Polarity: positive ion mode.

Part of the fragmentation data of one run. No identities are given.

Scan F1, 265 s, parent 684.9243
[133.0887:43],
[177.1140:46],
[199.1335:100],
[215.1262:66],
[239.1641:68],
[278.2224:32],
[321.2393:52],
[339.2543:36],
[423.7346:36],
[588.3444:36],
[588.8463:78],
[596.3329:32],
[608.3441:30],
[608.8585:47],
[649.3837:38],
[667.3987:32],
[681.3935:35],
[681.8621:33],
[682.3434:49],
[682.4531:39],
[683.3334:33],
[683.3956:95]

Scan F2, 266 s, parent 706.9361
[89.0584:55],
[123.0847:41],
[143.1070:38],
[199.1304:78],
[215.1263:100],
[233.0669:37],
[239.1667:52],
[270.1187:31],
[321.2473:52],
[339.2510:53],
[397.2460:35],
[412.7181:31],
[610.3680:39],
[630.8755:88],
[671.3962:46],
[680.9166:53],
[690.4302:34],
[703.3872:64],
[704.3536:44],
[704.3963:86],
[704.4468:79],
[705.3939:94]

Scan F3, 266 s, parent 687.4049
[89.0574:10],
[133.0850:6],
[155.1047:5],
[181.0523:5],
[187.1382:5],
[199.1333:14],
[200.1341:6],
[207.0638:5],
[239.1656:7],
[277.2139:8],
[321.2477:13],
[345.1656:5],
[588.3488:6],
[608.3611:9],
[658.8939:5],
[675.9033:6],
[683.8790:6],
[684.3882:34],
[684.9213:22],
[685.3983:27],
[685.8950:11],
[687.4029:100]

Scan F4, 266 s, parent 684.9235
[133.0829:75],
[177.1173:45],
[199.1317:85],
[215.1299:32],
[229.0718:28],
[240.1669:44],
[277.2106:44],
[293.1017:28],
[321.2393:29],
[339.2541:31],
[389.2024:28],
[441.1881:35],
[448.2838:28],
[525.2792:28],
[588.3389:46],
[588.8318:48],
[608.8566:46],
[658.4019:31],
[681.3510:48],
[682.3303:47],
[682.3741:57],
[683.3560:100]

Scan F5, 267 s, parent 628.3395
[89.0566:6],
[101.0579:10],
[123.0798:7],
[133.0851:12],
[177.1174:9],
[189.1140:7],
[201.1124:27],
[215.1272:30],
[321.2359:6],
[469.2495:7],
[591.3256:7],
[593.3061:6],
[612.8671:6],
[617.8416:7],
[618.3580:9],
[625.0275:6],
[625.2804:26],
[625.3205:33],
[625.8593:21],
[626.2949:12],
[626.3588:23],
[628.3376:100]

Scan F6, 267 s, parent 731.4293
[99.0427:10],
[125.0975:6],
[163.0511:6],
[165.1217:6],
[177.0498:6],
[177.1126:6],
[239.1618:13],
[285.1377:6],
[289.1443:7],
[321.2454:8],
[339.2723:8],
[444.2174:6],
[465.2947:7],
[544.3248:6],
[558.3069:7],
[652.4175:8],
[728.4250:22],
[728.9330:39],
[729.2253:7],
[729.4359:23],
[729.9259:11],
[731.4260:100]

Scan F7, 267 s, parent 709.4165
[89.0602:14],
[99.0779:10],
[125.0939:9],
[133.0838:16],
[199.1318:21],
[200.1384:8],
[215.1325:13],
[217.1066:9],
[245.1374:10],
[285.1969:9],
[339.2492:8],
[371.2216:9],
[611.8591:8],
[635.3621:9],
[677.4221:9],
[680.9097:12],
[697.3964:11],
[706.4039:20],
[706.9153:29],
[707.3621:26],
[707.4188:35],
[709.4141:100]

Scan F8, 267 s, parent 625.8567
[215.1250:7],
[227.9276:8],
[228.9086:5],
[229.9212:8],
[243.9410:5],
[245.9350:7],
[246.9199:5],
[269.9347:6],
[289.9409:6],
[290.9221:5],
[329.9577:4],
[331.9569:7],
[393.9683:5],
[415.9756:7],
[455.9842:6],
[475.9951:5],
[477.9897:5],
[540.0035:15],
[558.0194:5],
[622.0275:86],
[623.0314:100],
[624.0343:15]

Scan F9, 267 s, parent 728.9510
[89.0570:40],
[125.0986:41],
[133.0869:100],
[199.1354:44],
[215.1255:81],
[221.1422:42],
[239.1615:63],
[322.2441:46],
[327.1523:40],
[339.2526:88],
[599.3306:41],
[669.3724:40],
[674.4296:48],
[710.4270:52],
[723.9471:45],
[725.3721:53],
[725.4581:57],
[726.3455:49],
[726.3876:73],
[726.8983:42],
[727.3152:58],
[727.4008:96]

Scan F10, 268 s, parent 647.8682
[89.0583:38],
[97.1014:20],
[121.0743:21],
[133.0837:52],
[157.0842:30],
[177.1105:25],
[199.1319:29],
[201.1135:59],
[215.1264:100],
[233.1374:19],
[259.1521:27],
[369.2163:19],
[481.2970:20],
[565.3237:23],
[596.3384:20],
[630.3420:43],
[632.3704:22],
[645.3552:45],
[645.4050:45],
[645.5960:19],
[646.3278:31],
[647.8638:62]

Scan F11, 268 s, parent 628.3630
[83.0809:16],
[101.0586:18],
[121.0622:22],
[125.0952:19],
[133.0853:23],
[139.0764:19],
[195.0654:16],
[201.1115:42],
[202.1113:16],
[215.1245:49],
[289.9626:15],
[323.1767:18],
[423.2571:16],
[455.2368:15],
[559.3734:18],
[610.3265:17],
[625.2813:100],
[625.3196:57],
[625.8267:28],
[626.2475:16],
[626.3252:26],
[626.3680:29]

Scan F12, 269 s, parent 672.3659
[133.0845:23],
[139.0748:11],
[171.1069:8],
[175.1021:8],
[181.1179:9],
[193.1207:8],
[201.1122:38],
[215.1259:38],
[216.1316:9],
[251.1312:8],
[259.1501:10],
[261.2203:10],
[289.1612:7],
[335.2183:7],
[394.2414:9],
[421.2507:7],
[669.3738:23],
[669.8793:29],
[670.2983:11],
[670.3463:11],
[670.3937:21],
[672.3643:100]

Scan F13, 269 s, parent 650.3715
[89.0577:22],
[101.0609:20],
[125.0969:17],
[133.0835:24],
[135.1122:20],
[139.1083:18],
[145.1016:18],
[201.1123:41],
[215.1264:100],
[227.1237:16],
[271.1535:17],
[280.1558:17],
[284.1669:20],
[349.2137:17],
[363.1945:18],
[629.3168:18],
[629.3661:20],
[647.3522:45],
[647.3925:37],
[647.8666:23],
[648.3475:31],
[648.3964:25]

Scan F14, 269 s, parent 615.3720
[110.0208:6],
[125.0933:12],
[133.0856:16],
[187.1308:7],
[199.1317:7],
[201.1144:10],
[215.1289:24],
[227.1267:14],
[227.9249:7],
[245.1362:9],
[266.9233:7],
[410.2285:6],
[413.2118:7],
[415.2063:6],
[459.2523:8],
[516.2682:7],
[601.3480:7],
[608.3461:7],
[612.3250:9],
[613.2606:9],
[613.3198:64],
[615.3747:100]

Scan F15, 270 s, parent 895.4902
[137.0635:4],
[173.0678:4],
[184.0780:4],
[215.1249:6],
[251.1601:3],
[274.1432:3],
[324.2089:3],
[413.1509:3],
[457.1828:5],
[585.2028:4],
[600.2705:4],
[615.3323:4],
[707.3972:3],
[725.3975:7],
[891.5123:6],
[892.4865:9],
[892.5823:4],
[893.4630:6],
[893.5214:4],
[893.5500:4],
[893.8036:4],
[895.4869:100]

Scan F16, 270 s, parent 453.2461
[109.0634:4],
[143.1018:5],
[151.0712:9],
[165.0911:4],
[197.1554:5],
[215.1438:4],
[227.1236:9],
[231.1241:5],
[240.1559:5],
[242.1702:4],
[258.1248:4],
[263.1700:5],
[264.1391:5],
[323.1458:4],
[402.2509:5],
[418.7189:5],
[434.2177:4],
[450.2577:6],
[451.1880:5],
[451.2350:21],
[451.2675:20],
[453.2457:100]

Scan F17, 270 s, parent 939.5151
[215.1261:7],
[216.1293:2],
[220.1778:2],
[235.1386:2],
[298.1082:2],
[299.0047:2],
[327.1165:2],
[365.0341:3],
[393.1280:2],
[417.1988:2],
[434.2607:2],
[489.2372:2],
[500.6644:2],
[590.3470:2],
[623.1517:2],
[840.8544:2],
[935.4453:2],
[935.5336:5],
[936.4643:3],
[936.5446:5],
[937.5230:8],
[939.5142:100]

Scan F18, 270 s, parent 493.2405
[123.9955:4],
[125.0998:7],
[133.0983:7],
[135.0799:11],
[139.0736:5],
[159.1131:6],
[187.1172:4],
[197.0925:5],
[210.1165:6],
[221.1516:5],
[245.1361:5],
[249.1115:12],
[261.1121:5],
[291.1490:4],
[305.1214:5],
[306.1397:5],
[412.0013:4],
[431.3110:4],
[469.2328:4],
[491.2635:5],
[491.2955:11],
[493.2401:100]

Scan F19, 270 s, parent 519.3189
[89.0610:18],
[133.0837:20],
[135.0812:15],
[139.0746:11],
[157.1239:24],
[175.1117:12],
[177.1316:13],
[215.1244:39],
[219.0563:12],
[245.1363:23],
[349.1974:15],
[373.2329:12],
[377.2408:16],
[387.2323:61],
[457.2532:12],
[463.2614:13],
[483.3034:14],
[499.2967:18],
[501.3096:33],
[516.2838:16],
[517.2828:65],
[519.3201:100]

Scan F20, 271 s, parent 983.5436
[198.1176:2],
[215.1267:5],
[216.1357:1],
[293.1101:1],
[301.1608:1],
[351.1628:1],
[375.2258:1],
[465.0587:1],
[512.2352:1],
[550.3733:1],
[627.2693:1],
[687.3777:1],
[821.4526:1],
[941.9916:2],
[979.5925:9],
[980.5873:3],
[981.3531:1],
[981.4115:2],
[981.4977:1],
[981.5692:4],
[981.5978:3],
[983.5404:100]

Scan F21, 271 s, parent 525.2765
[89.0573:20],
[119.0861:7],
[133.0848:11],
[135.1187:8],
[163.0749:7],
[189.0447:8],
[189.1087:8],
[197.1186:9],
[207.0549:10],
[215.1259:60],
[216.1319:18],
[304.1842:7],
[347.2081:9],
[353.6722:8],
[385.2484:8],
[399.2106:8],
[522.2703:51],
[522.3477:12],
[522.7833:17],
[523.2794:23],
[523.3491:10],
[525.2830:100]

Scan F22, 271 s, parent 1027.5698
[89.0597:2],
[125.0964:1],
[133.0845:3],
[183.0636:1],
[197.1130:1],
[215.1258:9],
[216.1261:2],
[227.0589:1],
[259.1546:2],
[304.1821:1],
[509.2993:1],
[513.2684:1],
[559.3293:2],
[839.4642:2],
[840.4683:1],
[1023.6172:7],
[1024.4565:1],
[1024.5719:1],
[1024.6086:2],
[1024.8297:1],
[1025.6036:2],
[1027.5651:100]

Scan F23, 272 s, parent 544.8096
[87.0414:16],
[89.0583:29],
[97.1027:19],
[117.0860:19],
[123.0794:15],
[125.0970:31],
[133.0834:27],
[157.1187:22],
[161.0984:15],
[171.1035:16],
[177.1103:14],
[189.1140:16],
[199.1403:16],
[215.1288:100],
[216.1317:20],
[227.1259:18],
[245.1399:18],
[303.1734:16],
[335.1635:14],
[375.1917:18],
[525.3352:19],
[543.2975:46]

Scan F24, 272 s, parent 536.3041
[99.0455:15],
[125.0926:18],
[127.0721:18],
[133.0895:16],
[135.0801:16],
[167.1100:16],
[171.1100:18],
[177.0588:23],
[184.0730:15],
[199.1326:28],
[215.1283:18],
[259.1531:18],
[335.1891:22],
[477.2602:18],
[517.3278:23],
[518.3260:21],
[519.3129:23],
[533.3089:100],
[533.7749:18],
[533.8090:29],
[534.2653:18],
[534.3207:44]

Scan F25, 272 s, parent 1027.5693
[215.1260:8],
[215.1540:2],
[216.1318:2],
[247.1064:2],
[259.1533:3],
[360.7215:2],
[387.2246:2],
[393.1682:2],
[423.2363:2],
[511.2229:2],
[529.3484:2],
[599.2394:3],
[967.5635:2],
[975.5771:2],
[1005.6708:2],
[1021.0667:2],
[1023.5212:3],
[1023.6100:9],
[1024.5995:5],
[1025.5552:4],
[1025.6373:5],
[1027.5681:100]

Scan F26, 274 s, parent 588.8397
[89.0586:15],
[97.1020:14],
[121.0741:17],
[133.0737:12],
[135.0779:11],
[139.0737:14],
[171.0998:15],
[177.1110:11],
[189.1109:17],
[197.1186:17],
[215.1266:100],
[216.1279:11],
[241.1396:11],
[259.1530:15],
[303.1897:15],
[347.2130:16],
[486.7700:11],
[535.3297:11],
[571.3337:15],
[571.8228:11],
[579.2986:13],
[587.3351:36]

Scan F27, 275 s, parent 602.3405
[111.0826:14],
[123.0789:13],
[133.0823:27],
[171.1016:27],
[189.1116:13],
[197.1212:14],
[199.1320:13],
[215.1267:100],
[227.0578:13],
[227.1283:30],
[283.1893:14],
[301.1650:14],
[518.2924:14],
[582.3544:16],
[593.3350:26],
[593.8459:16],
[598.8208:23],
[599.2297:15],
[599.2582:16],
[599.3453:77],
[599.8582:19],
[600.3206:36]

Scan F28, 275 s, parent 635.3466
[89.0584:6],
[121.0743:3],
[133.0879:3],
[171.1001:4],
[177.1107:5],
[189.1058:2],
[199.1357:3],
[215.1273:44],
[216.1310:7],
[259.1539:4],
[303.1807:6],
[347.2000:2],
[435.2538:3],
[584.3293:2],
[606.3555:2],
[615.3461:10],
[617.3560:3],
[625.3566:3],
[632.3329:16],
[632.8549:20],
[633.3593:16],
[635.3431:100]

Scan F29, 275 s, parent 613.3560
[89.0586:15],
[101.0588:5],
[121.0744:7],
[125.0953:16],
[133.0846:8],
[171.0988:10],
[189.1094:6],
[213.1121:6],
[215.1280:100],
[216.1295:11],
[227.1291:7],
[259.1549:13],
[265.1497:7],
[303.1832:12],
[507.3117:6],
[593.3316:8],
[610.3229:36],
[610.8066:7],
[610.8559:8],
[611.3014:15],
[611.3477:22],
[611.8290:6]

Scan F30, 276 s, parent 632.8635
[87.0429:6],
[89.0569:9],
[101.0602:10],
[121.0732:13],
[125.0965:12],
[133.0850:20],
[171.1009:17],
[177.1100:7],
[199.1371:9],
[215.1276:100],
[216.1269:9],
[227.1243:8],
[259.1460:6],
[347.2003:8],
[387.2313:7],
[567.3339:6],
[613.3528:10],
[615.3347:13],
[629.3433:8],
[629.3923:7],
[630.3789:7],
[632.8647:26]

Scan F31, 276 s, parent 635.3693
[89.0607:8],
[97.0994:8],
[121.0703:7],
[125.0965:10],
[133.0839:13],
[153.0910:10],
[197.1168:11],
[215.1282:100],
[216.1258:24],
[245.1397:9],
[259.1534:8],
[303.1826:11],
[319.2275:7],
[435.2529:9],
[479.2922:7],
[485.2634:7],
[615.3495:9],
[615.8380:8],
[632.3544:19],
[632.8577:15],
[633.3531:33],
[633.8604:10]

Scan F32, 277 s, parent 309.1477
[99.0503:9],
[117.0708:16],
[130.0422:8],
[137.0585:16],
[147.0437:17],
[161.0558:12],
[162.0652:19],
[163.0749:15],
[175.0735:9],
[178.0761:17],
[179.1084:8],
[185.0943:21],
[207.0827:10],
[229.0854:23],
[235.0738:38],
[236.0791:12],
[243.1201:10],
[249.1201:10],
[267.0940:13],
[290.1872:10],
[307.1888:19],
[309.1493:100]

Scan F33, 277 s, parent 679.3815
[89.0584:17],
[125.0932:11],
[133.0826:21],
[177.1126:30],
[189.1095:12],
[197.1170:14],
[199.1342:9],
[215.1274:100],
[216.1263:17],
[227.1722:10],
[241.1407:15],
[303.1793:22],
[391.2193:8],
[584.3248:10],
[651.3627:8],
[659.3818:9],
[660.3660:8],
[661.4050:8],
[676.3641:44],
[676.4492:9],
[676.8801:32],
[677.3923:56]

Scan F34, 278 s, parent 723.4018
[89.0600:10],
[125.0967:5],
[133.0836:13],
[171.1036:9],
[175.0973:5],
[197.1157:9],
[215.1257:65],
[259.1524:17],
[260.1535:5],
[293.2062:6],
[303.1808:6],
[571.3052:5],
[703.8954:5],
[705.4315:8],
[719.3541:5],
[719.4266:5],
[720.3780:18],
[720.4288:10],
[720.9081:34],
[721.4151:34],
[721.4858:5],
[723.3956:100]

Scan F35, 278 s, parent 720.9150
[133.0860:12],
[145.0842:10],
[171.1353:8],
[177.1157:16],
[184.0719:10],
[197.1165:8],
[199.1306:12],
[209.1192:9],
[215.1271:100],
[216.1297:9],
[259.1468:10],
[260.1761:11],
[265.1686:9],
[336.1907:10],
[717.3574:13],
[717.4529:10],
[717.4964:9],
[718.3736:20],
[718.4414:9],
[719.1681:10],
[719.3392:10],
[720.9144:54]

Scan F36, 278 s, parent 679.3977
[171.0948:20],
[177.1137:20],
[187.1174:22],
[215.1285:100],
[216.1334:19],
[253.1380:22],
[277.2106:16],
[309.2105:16],
[323.1873:15],
[347.2100:18],
[349.1897:16],
[403.2105:15],
[463.2597:15],
[476.2522:15],
[628.1668:15],
[659.3739:21],
[663.3726:20],
[676.3516:26],
[676.3864:32],
[676.8662:30],
[677.3943:81],
[677.8971:25]

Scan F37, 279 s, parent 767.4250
[133.0875:16],
[171.0975:8],
[171.1308:10],
[177.1120:19],
[199.1307:9],
[215.1270:53],
[223.0711:7],
[238.1429:7],
[273.1514:10],
[347.2028:11],
[409.2527:8],
[455.2701:8],
[657.2972:8],
[747.9230:14],
[756.4410:10],
[763.4078:9],
[764.3604:8],
[764.4246:14],
[764.4711:11],
[764.9273:25],
[765.4156:27],
[767.4240:100]

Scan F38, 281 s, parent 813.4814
[97.0991:6],
[215.0991:4],
[215.1252:17],
[221.1351:5],
[245.9996:4],
[284.7231:5],
[290.0642:4],
[301.0918:4],
[332.1794:4],
[474.2122:5],
[555.3431:4],
[589.3481:4],
[590.3323:4],
[669.3616:9],
[809.4161:7],
[809.4634:12],
[809.9401:6],
[810.4666:17],
[811.3991:11],
[811.4536:29],
[811.9499:10],
[813.4855:100]

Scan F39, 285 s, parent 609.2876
[137.0953:4],
[197.0799:4],
[211.0957:5],
[215.1296:6],
[227.1236:4],
[338.2455:4],
[353.2265:6],
[418.2300:4],
[421.1824:10],
[423.2011:10],
[435.1925:5],
[549.3077:4],
[572.3436:4],
[591.3423:4],
[592.3445:4],
[593.7674:4],
[606.3346:7],
[606.8307:4],
[607.2702:6],
[607.3307:15],
[607.3998:7],
[609.2902:100]

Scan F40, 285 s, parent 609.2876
[123.1168:3],
[133.0842:3],
[175.0942:3],
[199.1323:3],
[215.1297:5],
[250.1131:3],
[417.2270:3],
[421.1855:4],
[423.1921:5],
[427.2555:3],
[452.1984:3],
[453.2447:4],
[581.3155:4],
[590.3425:4],
[593.2720:3],
[605.8353:4],
[606.3341:14],
[606.3931:3],
[606.8350:5],
[607.3212:14],
[607.3737:6],
[609.2886:100]

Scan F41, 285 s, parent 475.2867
[141.0983:2],
[143.1131:3],
[159.1336:2],
[171.1370:3],
[189.0427:3],
[196.1568:2],
[211.0528:2],
[215.1449:2],
[243.2092:2],
[292.1941:2],
[305.1674:2],
[352.1926:2],
[371.1595:2],
[380.2161:4],
[395.1692:2],
[411.1836:2],
[437.2513:2],
[457.3180:2],
[472.7513:3],
[473.2567:7],
[473.3052:5],
[475.2868:100]

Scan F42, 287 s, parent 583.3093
[89.0593:4],
[97.1030:1],
[139.0733:2],
[171.1358:5],
[183.0978:2],
[189.1152:2],
[197.0781:3],
[199.1323:3],
[211.0620:2],
[211.0941:3],
[227.1287:4],
[395.2006:11],
[409.2209:7],
[410.2206:3],
[423.2010:4],
[437.2143:2],
[558.0192:2],
[565.3493:2],
[580.3031:2],
[580.3530:4],
[581.3189:11],
[583.3112:100]

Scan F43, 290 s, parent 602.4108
[89.0532:19],
[109.0972:20],
[125.0970:31],
[133.0842:73],
[134.0858:19],
[151.1089:18],
[171.1349:100],
[175.1326:18],
[177.1101:26],
[205.1265:21],
[215.1264:53],
[233.1746:40],
[271.1375:19],
[323.2550:18],
[415.2322:22],
[581.3268:27],
[585.3455:39],
[585.3849:23],
[599.3229:49],
[599.4363:34],
[600.3331:32],
[602.4141:54]

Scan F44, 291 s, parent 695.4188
[133.0858:12],
[171.1051:11],
[177.1276:8],
[209.1162:7],
[215.1273:20],
[269.1543:10],
[277.0964:7],
[303.1862:13],
[349.2235:10],
[357.2011:9],
[358.2088:10],
[363.1730:11],
[481.2594:10],
[509.2351:11],
[552.3141:9],
[686.3401:9],
[692.3506:15],
[692.4070:25],
[692.8994:15],
[693.3847:46],
[693.8950:31],
[695.4127:100]

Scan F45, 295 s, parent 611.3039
[123.0800:2],
[125.0939:4],
[127.0718:2],
[133.0840:5],
[155.1081:3],
[199.1301:2],
[211.0896:2],
[215.1293:4],
[227.1258:3],
[319.1298:3],
[323.2573:3],
[423.1968:8],
[423.2439:3],
[435.2564:3],
[437.2169:4],
[438.2150:3],
[591.3476:3],
[593.3618:2],
[608.3530:3],
[609.2982:5],
[609.3716:3],
[611.3063:100]

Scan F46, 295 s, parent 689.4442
[97.0647:16],
[133.0911:10],
[139.0720:12],
[183.1039:11],
[185.1577:12],
[191.1079:11],
[216.1483:12],
[225.0336:11],
[293.1611:15],
[352.1870:11],
[359.2093:10],
[371.2354:10],
[471.2932:11],
[663.3541:13],
[685.9075:15],
[686.3622:20],
[686.3923:34],
[686.9020:17],
[687.3171:20],
[687.3807:40],
[687.4319:38],
[689.4478:100]

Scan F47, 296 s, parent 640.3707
[89.0580:13],
[125.0948:12],
[133.0822:15],
[151.1130:15],
[177.1171:12],
[197.1146:12],
[199.1338:13],
[201.1241:12],
[215.1250:12],
[355.2368:12],
[389.7210:12],
[451.1663:11],
[484.2459:11],
[561.8099:10],
[587.3623:10],
[605.4227:10],
[611.3616:11],
[637.3193:22],
[637.3618:21],
[638.3110:12],
[638.3588:13],
[640.3660:100]

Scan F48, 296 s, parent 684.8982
[107.0831:32],
[133.0876:33],
[199.1311:27],
[211.1340:23],
[215.1283:100],
[227.1367:26],
[265.1777:24],
[321.2458:29],
[323.2644:31],
[385.2258:41],
[456.3042:24],
[655.3904:31],
[660.3720:29],
[665.3878:24],
[681.3483:47],
[681.4297:28],
[681.7137:26],
[681.9036:29],
[682.3754:72],
[683.3326:86],
[683.3732:63],
[684.8971:93]

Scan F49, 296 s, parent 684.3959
[89.0599:12],
[121.0618:8],
[125.0911:8],
[171.1105:9],
[199.1337:8],
[207.1044:13],
[215.1261:17],
[321.2433:10],
[323.2547:9],
[361.2066:8],
[381.1879:8],
[493.2393:9],
[602.3386:8],
[667.4018:8],
[672.3809:9],
[681.3452:32],
[681.3857:23],
[681.9247:9],
[682.3549:13],
[682.4073:8],
[682.8907:12],
[684.3966:100]

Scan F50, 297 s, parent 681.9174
[81.0345:26],
[89.0593:43],
[114.0663:32],
[193.1198:42],
[199.1331:35],
[215.1286:100],
[225.1449:28],
[227.1244:32],
[229.1438:37],
[239.1673:28],
[251.1357:28],
[259.1546:34],
[323.2561:32],
[349.1759:26],
[518.9116:26],
[678.3912:66],
[678.8793:33],
[679.3323:82],
[679.3981:51],
[680.3273:29],
[680.3995:49],
[681.9132:31]

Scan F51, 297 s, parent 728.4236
[89.0622:8],
[121.1025:7],
[177.1109:8],
[199.1368:11],
[215.1297:31],
[216.1339:9],
[227.1247:8],
[259.2027:9],
[277.2220:6],
[323.2557:7],
[431.2260:7],
[509.2310:9],
[629.3625:7],
[691.9526:7],
[725.3740:23],
[725.4098:19],
[725.8873:11],
[725.9410:32],
[726.4399:25],
[726.5021:9],
[726.8739:10],
[728.4241:100]

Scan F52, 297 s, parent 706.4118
[89.0611:9],
[177.1117:8],
[197.1169:8],
[199.1292:7],
[215.1278:30],
[239.1654:8],
[339.2266:6],
[367.2032:6],
[383.2413:6],
[495.2539:8],
[624.8326:11],
[627.3689:10],
[644.3697:7],
[668.4017:9],
[668.8929:8],
[685.3725:8],
[688.4102:7],
[698.3964:7],
[703.3903:29],
[703.9221:8],
[704.4042:14],
[706.4134:100]

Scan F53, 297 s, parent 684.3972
[89.0612:27],
[131.0850:18],
[177.1168:18],
[195.1386:15],
[199.1283:16],
[211.0938:13],
[215.1275:41],
[233.1530:13],
[239.1654:13],
[275.1666:13],
[287.2161:14],
[321.2384:23],
[323.2638:13],
[369.2246:14],
[509.2147:14],
[655.3990:17],
[681.3484:54],
[681.8943:14],
[682.3121:18],
[682.3561:33],
[682.4058:39],
[684.3961:100]

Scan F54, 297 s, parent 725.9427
[89.0575:31],
[95.0841:34],
[133.0831:25],
[189.1074:30],
[199.1353:55],
[215.1270:67],
[227.1318:27],
[239.1630:34],
[414.2325:27],
[440.2317:28],
[564.8729:27],
[595.9486:25],
[629.3673:28],
[629.8598:26],
[649.8763:28],
[650.3853:27],
[666.3851:30],
[722.4105:55],
[723.3819:100],
[723.4467:65],
[723.9297:45],
[724.4196:33]

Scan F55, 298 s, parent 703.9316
[101.0587:42],
[125.0955:31],
[133.0880:52],
[167.1098:36],
[169.0471:30],
[177.1153:36],
[199.1319:43],
[215.1259:100],
[253.1483:30],
[293.2470:28],
[339.1956:28],
[501.2726:38],
[607.8433:69],
[627.3672:28],
[685.4202:37],
[692.9139:28],
[700.4005:40],
[700.4318:38],
[701.3221:52],
[701.4008:92],
[701.4316:99],
[702.4126:40]

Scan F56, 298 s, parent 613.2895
[89.0619:6],
[125.0940:7],
[133.0864:10],
[135.0806:6],
[172.1080:7],
[177.1175:9],
[185.0978:8],
[215.1229:13],
[227.0583:16],
[227.1153:11],
[245.0680:8],
[263.0783:9],
[293.2051:9],
[425.1852:35],
[453.1763:8],
[471.1822:6],
[581.3126:7],
[610.3367:6],
[610.8417:9],
[611.3073:48],
[611.3439:31],
[613.2924:100]

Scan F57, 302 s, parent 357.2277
[77.0039:8],
[81.0682:8],
[125.0921:16],
[138.8929:8],
[151.1140:9],
[169.0856:9],
[173.0674:9],
[184.0730:10],
[197.1292:9],
[201.0655:9],
[205.1080:10],
[240.1102:9],
[245.1836:8],
[249.0636:11],
[253.1103:8],
[254.0919:10],
[259.1216:9],
[279.2450:9],
[295.2265:11],
[339.2155:8],
[355.2811:11],
[357.2270:100]

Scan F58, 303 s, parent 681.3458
[89.0595:16],
[127.0697:6],
[141.0926:9],
[143.1052:6],
[145.1016:6],
[171.1002:7],
[186.1023:7],
[201.1099:7],
[215.1261:12],
[227.1267:11],
[259.1617:8],
[267.1246:9],
[321.2379:8],
[323.2572:9],
[493.2248:9],
[643.3937:8],
[678.3862:13],
[678.8963:12],
[679.3285:14],
[679.3775:12],
[679.4240:16],
[681.3467:100]

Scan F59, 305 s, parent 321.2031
[85.0653:13],
[95.0824:8],
[97.1075:7],
[111.0415:7],
[125.0992:10],
[147.0804:9],
[151.0716:20],
[159.0828:7],
[167.1428:7],
[168.1609:9],
[176.0853:13],
[203.1114:7],
[227.0549:10],
[236.1016:7],
[245.0683:17],
[251.0642:7],
[259.1698:23],
[263.0886:9],
[276.1614:8],
[285.1874:7],
[319.2345:7],
[321.2023:100]

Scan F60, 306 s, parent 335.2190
[81.0693:2],
[133.0617:2],
[145.1029:2],
[151.0935:2],
[181.0893:3],
[201.1696:2],
[203.1138:2],
[209.1331:2],
[210.0513:3],
[219.1040:2],
[220.1330:2],
[247.0483:3],
[251.1067:4],
[275.1662:2],
[280.2297:3],
[288.1969:3],
[316.1530:2],
[317.2043:3],
[319.2257:2],
[333.2065:5],
[333.7085:3],
[335.2199:100]

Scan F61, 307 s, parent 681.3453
[125.0952:8],
[149.0957:6],
[184.0729:10],
[190.1315:6],
[215.1268:11],
[275.1042:9],
[283.1011:6],
[295.2095:8],
[307.1886:7],
[337.2293:8],
[493.2432:7],
[521.2979:7],
[529.2974:6],
[649.3956:6],
[655.8833:6],
[678.3947:29],
[678.9020:18],
[679.0623:6],
[679.3239:9],
[679.3782:15],
[679.4577:100],
[681.3477:74]

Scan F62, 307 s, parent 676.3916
[89.0580:36],
[143.1058:33],
[165.0893:26],
[184.0708:28],
[197.1335:38],
[215.1273:69],
[237.1534:32],
[277.2143:37],
[321.1432:28],
[321.2353:26],
[323.2615:30],
[335.2177:29],
[359.2525:26],
[371.2276:37],
[385.2144:27],
[672.8934:30],
[673.3780:64],
[673.4361:48],
[674.3685:53],
[674.4105:51],
[674.5125:57],
[676.3969:100]

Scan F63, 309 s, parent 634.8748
[89.0584:44],
[133.0832:26],
[215.1256:69],
[227.1302:63],
[227.1622:26],
[253.0769:25],
[303.1881:41],
[383.2846:23],
[419.2457:24],
[470.3029:26],
[475.2752:27],
[488.2228:23],
[597.3109:25],
[617.3551:26],
[625.3514:31],
[631.3656:64],
[631.8637:34],
[632.3530:100],
[632.8182:26],
[632.8726:68],
[633.3391:80],
[634.8708:66]
